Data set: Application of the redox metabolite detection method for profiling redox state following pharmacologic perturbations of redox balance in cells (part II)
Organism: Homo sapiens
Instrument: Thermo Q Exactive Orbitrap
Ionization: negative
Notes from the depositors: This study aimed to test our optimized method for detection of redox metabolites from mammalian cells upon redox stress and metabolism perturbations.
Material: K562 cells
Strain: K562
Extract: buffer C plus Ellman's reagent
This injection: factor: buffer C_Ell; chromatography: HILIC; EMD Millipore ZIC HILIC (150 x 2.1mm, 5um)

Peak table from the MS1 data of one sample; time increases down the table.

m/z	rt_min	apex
601.934	12.42	1.5e5
123.999	12.43	6.1e5
360.971	12.43	2.6e5
294.994	12.43	1.1e5
252.469	12.43	8.3e4
505.949	12.43	8.0e4
118.952	12.43	7.9e4
239.140	12.43	6.0e4
525.943	12.43	5.8e4
194.947	12.47	1.4e5
304.079	12.49	1.6e5
131.083	12.51	3.0e5
458.949	12.51	8.8e4
251.042	12.51	7.1e4
158.944	12.51	6.5e4
83.014	12.51	6.5e4
91.022	12.54	1.0e6
108.004	12.54	6.9e5
369.000	12.58	2.9e5
216.929	12.58	1.6e5
244.997	12.58	1.4e5
310.979	12.58	9.2e4
602.923	12.58	8.5e4
145.051	12.58	8.3e4
98.025	12.58	7.8e4
314.906	12.58	6.3e4
226.018	12.58	5.7e4
121.030	12.61	9.0e5
460.901	12.61	4.2e5
117.019	12.61	3.7e5
288.918	12.61	8.5e4
333.910	12.61	6.2e4
294.180	12.61	5.8e4
197.911	12.65	4.2e5
422.088	12.65	3.7e5
411.997	12.65	1.9e5
115.004	12.65	1.9e5
239.140	12.65	8.6e4
221.964	12.65	7.7e4
371.067	12.65	6.8e4
198.060	12.69	6.6e5
136.994	12.69	6.4e5
264.161	12.69	1.4e5
94.993	12.69	1.4e5
658.884	12.69	1.3e5
257.966	12.69	1.2e5
339.201	12.69	8.4e4
317.946	12.72	8.2e5
197.971	12.72	6.6e5
138.986	12.72	3.4e5
538.921	12.72	2.5e5
440.945	12.72	2.5e5
235.121	12.72	2.3e5
415.923	12.72	1.3e5
256.237	12.72	1.0e5
461.905	12.72	9.3e4
458.903	12.76	8.5e5
124.994	12.76	6.7e5
98.490	12.76	4.9e5
109.007	12.76	3.5e5
87.045	12.76	2.6e5
639.942	12.76	2.0e5
395.969	12.76	1.6e5
253.944	12.76	1.4e5
226.018	12.76	1.3e5
221.964	12.76	1.3e5
335.017	12.76	1.3e5
633.924	12.76	1.2e5
421.228	12.76	1.1e5
198.002	12.80	8.4e5
169.992	12.80	8.3e5
135.986	12.80	6.0e5
198.018	12.80	4.9e5
167.989	12.80	3.4e5
168.984	12.80	2.9e5
239.060	12.80	1.2e5
306.985	12.80	1.1e5
442.018	12.80	9.8e4
396.001	12.80	9.2e4
399.012	12.80	8.6e4
312.172	12.80	8.3e4
646.884	12.80	7.9e4
317.937	12.83	1.5e5
434.928	12.83	1.3e5
437.905	12.83	1.3e5
418.951	12.83	1.1e5
440.932	12.83	8.7e4
409.075	12.83	8.3e4
89.024	12.87	4.7e5
259.961	12.87	2.6e5
286.920	12.87	1.6e5
310.979	12.87	1.2e5
281.969	12.87	9.6e4
223.029	12.87	8.6e4
336.888	12.87	8.6e4
388.946	12.87	8.1e4
532.905	12.87	6.7e4
325.934	12.87	5.9e4
157.124	12.90	5.8e5
80.965	12.90	3.1e5
154.997	12.90	2.1e5
339.928	12.90	1.5e5
171.103	12.90	1.3e5
193.024	12.90	1.3e5
74.025	12.90	9.1e4
527.956	12.90	8.4e4
396.962	12.90	7.6e4
241.217	12.90	6.6e4
364.992	12.90	6.4e4
290.968	12.90	6.1e4
253.218	12.90	5.6e4
220.972	12.90	5.6e4
337.042	12.94	2.1e5
134.047	12.94	1.4e5
74.991	12.94	1.0e5
115.040	12.94	1.0e5
392.048	12.94	9.2e4
293.937	12.94	9.2e4
251.962	12.94	8.8e4
333.911	12.94	5.9e4
288.918	12.94	5.8e4
96.960	12.98	9.5e4
198.020	12.98	7.9e4
168.013	12.98	7.5e4
742.952	12.98	6.9e4
111.020	12.98	5.9e4
143.108	13.01	5.7e5
78.959	13.01	3.0e5
572.483	13.01	8.3e4
601.011	13.03	5.1e5
172.025	13.05	3.1e5
402.996	13.05	2.1e5
622.994	13.05	2.0e5
698.991	13.05	1.5e5
720.973	13.05	1.0e5
88.004	13.05	9.1e4
323.029	13.05	7.2e4
135.045	13.05	6.9e4
289.010	13.05	6.9e4
663.926	13.05	6.8e4
580.471	13.05	6.7e4
129.039	13.05	6.1e4
362.052	13.05	6.1e4
561.492	13.05	5.7e4
543.951	13.07	5.2e5
116.983	13.09	5.9e5
125.025	13.09	2.4e5
271.473	13.09	2.1e5
442.018	13.09	2.0e5
105.019	13.09	1.0e5
205.160	13.09	8.8e4
112.988	13.09	8.4e4
157.087	13.09	7.7e4
503.981	13.09	6.4e4
94.981	13.12	9.8e5
559.932	13.12	1.8e5
543.969	13.12	1.5e5
130.087	13.12	1.2e5
641.945	13.12	8.8e4
361.042	13.14	4.1e5
91.022	13.16	7.9e5
171.139	13.16	2.1e5
386.034	13.16	1.1e5
152.927	13.16	9.3e4
174.947	13.16	7.1e4
141.020	13.16	6.1e4
271.974	13.16	5.8e4
657.910	13.16	5.6e4
565.935	13.18	8.5e4
349.042	13.19	1.0e5
581.914	13.19	8.6e4
149.028	13.19	5.9e4
128.035	13.23	9.6e5
158.944	13.23	1.4e5
240.054	13.23	1.0e5
222.915	13.23	9.3e4
220.900	13.23	6.8e4
356.027	13.23	6.8e4
312.037	13.23	6.4e4
258.892	13.27	6.9e4
264.909	13.27	6.2e4
323.147	13.30	6.8e4
189.004	13.34	7.7e5
198.004	13.34	6.7e5
224.916	13.34	1.3e5
118.952	13.34	1.2e5
295.886	13.34	9.2e4
192.920	13.34	9.2e4
297.883	13.34	8.1e4
367.053	13.34	6.7e4
260.893	13.34	5.4e4
153.067	13.38	1.9e5
156.943	13.38	1.7e5
188.940	13.41	1.4e5
162.960	13.41	6.1e4
96.970	13.49	9.4e5
133.014	13.49	1.3e5
112.988	13.49	9.7e4
198.918	13.49	6.3e4
327.032	13.51	6.9e4
128.035	13.52	9.7e5
143.108	13.52	5.3e5
313.186	13.52	2.1e5
216.929	13.52	1.7e5
385.017	13.52	1.0e5
285.038	13.52	8.7e4
223.088	13.52	8.0e4
291.055	13.52	7.2e4
281.022	13.52	6.6e4
265.057	13.54	3.0e5
251.063	13.54	5.7e4
347.026	13.56	3.2e5
115.004	13.56	1.8e5
185.091	13.56	1.5e5
187.966	13.56	1.4e5
287.039	13.56	1.1e5
163.025	13.56	6.1e4
203.089	13.56	5.5e4
229.959	13.60	2.0e5
219.067	13.60	1.1e5
483.986	13.60	6.9e4
136.965	13.60	5.8e4
143.976	13.60	5.6e4
166.023	13.63	2.1e5
110.025	13.63	1.1e5
146.046	13.63	9.5e4
663.117	13.63	5.8e4
153.113	13.63	5.7e4
342.045	13.65	7.3e5
240.052	13.65	3.6e5
440.022	13.65	2.1e5
462.004	13.65	1.3e5
386.009	13.65	7.6e4
364.027	13.67	2.0e5
216.052	13.67	1.5e5
159.528	13.67	1.3e5
358.010	13.67	6.1e4
127.004	13.70	1.5e5
161.009	13.74	8.3e4
152.036	13.78	5.7e4
228.932	13.80	8.2e4
122.968	13.81	1.6e5
91.022	13.85	8.2e5
131.083	13.85	2.7e5
315.046	13.89	1.4e5
301.051	13.89	1.1e5
295.034	13.92	1.0e5
142.999	13.92	7.5e4
128.035	13.96	9.3e5
293.063	13.96	4.4e5
235.079	13.96	2.1e5
188.020	13.96	9.0e4
279.069	13.96	6.0e4
391.041	13.96	5.7e4
147.030	14.00	5.3e5
176.028	14.00	3.4e5
467.176	14.00	1.9e5
84.009	14.00	1.2e5
127.999	14.00	1.0e5
211.061	14.00	5.9e4
256.237	14.00	5.7e4
489.158	14.01	1.3e5
271.081	14.03	3.6e5
445.194	14.03	3.5e5
154.062	14.03	3.0e5
168.082	14.03	1.3e5
76.970	14.03	1.3e5
761.391	14.03	9.8e4
837.387	14.03	7.7e4
236.125	14.03	5.9e4
239.140	14.05	9.2e4
91.022	14.07	9.2e5
565.294	14.07	4.3e5
73.030	14.07	2.5e5
641.291	14.07	1.6e5
170.997	14.07	1.1e5
560.279	14.07	6.1e4
129.019	14.10	6.4e5
237.125	14.10	4.5e5
101.024	14.10	2.2e5
145.014	14.10	2.2e5
739.408	14.10	1.0e5
196.090	14.10	9.4e4
349.223	14.10	6.1e4
169.098	14.14	3.1e5
173.096	14.14	3.1e5
173.112	14.14	3.0e5
733.391	14.14	6.8e4
190.036	14.14	6.7e4
563.298	14.14	5.8e4
207.139	14.14	5.6e4
173.130	14.14	5.6e4
116.072	14.14	5.4e4
559.276	14.16	1.5e5
174.102	14.18	7.4e5
619.308	14.18	6.6e5
96.970	14.18	6.5e5
121.030	14.18	6.1e5
717.426	14.18	3.4e5
293.176	14.18	3.0e5
543.312	14.18	2.7e5
869.558	14.18	2.2e5
891.539	14.18	1.5e5
195.051	14.18	1.3e5
755.374	14.18	1.2e5
815.403	14.18	1.1e5
369.188	14.18	9.9e4
967.535	14.18	9.5e4
719.401	14.18	8.5e4
557.306	14.18	7.9e4
77.274	14.18	7.7e4
132.080	14.18	7.6e4
294.135	14.18	7.1e4
238.128	14.18	6.0e4
913.520	14.18	5.8e4
292.192	14.18	5.7e4
77.273	14.18	5.6e4
705.452	14.18	5.4e4
173.097	14.21	3.3e5
183.113	14.21	3.2e5
235.122	14.21	2.6e5
385.163	14.21	1.7e5
251.094	14.21	1.5e5
71.014	14.21	1.3e5
122.025	14.21	8.2e4
129.056	14.21	7.9e4
989.516	14.21	7.5e4
174.017	14.21	6.0e4
158.127	14.21	5.9e4
173.044	14.21	5.5e4
531.336	14.23	7.6e4
132.087	14.25	3.9e5
370.203	14.25	3.6e5
185.112	14.25	1.1e5
264.952	14.25	7.3e4
171.067	14.25	5.5e4
145.062	14.28	5.6e4
433.175	14.30	1.1e5
581.258	14.30	6.5e4
96.970	14.32	6.0e5
229.062	14.32	2.7e5
384.193	14.32	1.1e5
435.170	14.32	6.3e4
663.272	14.34	5.9e4
178.060	14.36	3.4e5
213.085	14.36	8.2e4
587.275	14.36	6.3e4
413.163	14.38	5.6e4
91.022	14.39	8.4e5
391.181	14.39	3.0e5
407.145	14.39	9.5e4
94.981	14.43	1.0e6
115.077	14.43	3.0e5
235.079	14.43	2.6e5
129.092	14.43	1.6e5
128.035	14.46	8.9e5
295.034	14.46	1.0e5
279.069	14.46	9.9e4
112.988	14.46	9.3e4
315.046	14.50	1.6e5
335.027	14.50	6.9e4
337.028	14.50	6.3e4
331.011	14.50	5.4e4
143.108	14.54	4.8e5
301.051	14.54	1.4e5
135.971	14.54	1.3e5
172.958	14.54	1.2e5
121.030	14.57	7.4e5
213.982	14.57	4.0e5
187.120	14.68	1.4e5
143.108	14.76	4.7e5
105.019	14.76	9.6e4
121.030	14.83	7.3e5
194.906	14.83	7.0e4
96.970	14.87	6.0e5
89.024	14.87	3.0e5
116.929	14.90	8.6e4
112.937	14.90	5.9e4
78.959	14.98	1.4e5
143.108	15.01	5.1e5
158.944	15.01	1.3e5
216.929	15.05	9.8e4
152.927	15.05	9.1e4
96.970	15.12	5.7e5
280.874	15.12	7.2e4
91.022	15.16	7.9e5
192.920	15.16	1.2e5
118.952	15.16	1.1e5
220.900	15.16	5.7e4
258.892	15.23	7.9e4
78.959	15.34	1.2e5
94.981	15.45	9.6e5
128.035	15.45	8.5e5
143.108	15.45	4.9e5
94.993	15.45	2.7e5
100.986	15.45	2.6e5
224.916	15.49	1.7e5
91.022	15.52	8.2e5
78.959	15.52	1.2e5
213.982	15.56	5.9e5
